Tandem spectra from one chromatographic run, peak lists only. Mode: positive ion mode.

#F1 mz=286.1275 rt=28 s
69.035 1
97.025 1
110.058 11
111.039 1
111.063 2
192.101 1
254.097 4
255.096 1
267.968 1
268.112 1
286.126 100

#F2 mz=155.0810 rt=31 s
70.063 27
71.063 4
72.078 9
82.062 2
85.036 3
98.056 5
98.973 3
127.080 11
130.057 9
142.951 2
155.079 100

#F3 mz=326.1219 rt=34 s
61.024 3
141.045 4
150.049 7
152.072 4
174.050 2
206.073 3
256.978 2
294.093 2
295.070 2
296.911 4
297.044 3
309.111 2
310.079 3
326.117 100

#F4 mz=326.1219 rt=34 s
61.023 11
69.029 11
78.032 8
100.041 10
134.053 8
150.049 96
151.051 9
152.067 23
252.097 8
254.039 8
294.092 57
296.117 11
310.125 8
326.117 100

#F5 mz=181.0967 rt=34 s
70.061 13
72.078 100
82.059 26
97.073 16
112.105 14
113.955 15
125.063 19
127.080 20
129.060 18
134.891 18
137.061 17
153.098 29
153.988 19
155.113 30

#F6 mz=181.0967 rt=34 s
70.061 51
72.080 12
83.044 11
84.040 30
85.032 20
96.036 12
99.086 14
107.008 12
122.053 17
125.067 56
126.072 28
138.083 11
153.099 20
181.093 100

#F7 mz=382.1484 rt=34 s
85.060 9
97.024 27
127.033 24
128.981 7
140.064 7
168.062 6
188.067 29
189.070 7
193.071 8
206.078 37
207.073 12
350.116 22
364.124 6
382.143 100

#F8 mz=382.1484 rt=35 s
53.035 28
61.024 32
69.028 29
92.044 14
97.022 66
112.040 15
113.945 17
117.052 15
122.018 70
160.071 26
188.066 100
196.032 16
197.033 19
206.075 85

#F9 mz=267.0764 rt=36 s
86.093 28
122.054 39
128.102 28
141.063 32
176.053 39
181.003 36
191.070 33
193.064 23
203.074 100
204.074 36
206.978 24
224.032 39
239.089 41
252.076 25

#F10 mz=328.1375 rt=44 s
55.052 7
69.033 13
83.011 8
87.051 5
96.079 11
97.029 20
109.026 6
124.037 11
152.070 100
153.074 6
190.992 6
212.998 6
238.081 5
254.042 6

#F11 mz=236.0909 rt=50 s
94.038 28
115.036 28
122.054 60
134.058 57
146.057 28
148.039 29
148.074 39
162.051 100
163.057 43
176.067 48
177.074 29
190.081 36
206.073 31
218.076 43

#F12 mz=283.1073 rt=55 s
122.053 21
130.060 34
167.051 34
175.040 18
195.088 26
211.074 48
212.000 20
219.108 31
235.075 23
239.072 100
240.079 26
242.029 22
265.091 21
267.101 40

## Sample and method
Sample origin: Antarctic bacteria
Mass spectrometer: Agilent QTOF
Project: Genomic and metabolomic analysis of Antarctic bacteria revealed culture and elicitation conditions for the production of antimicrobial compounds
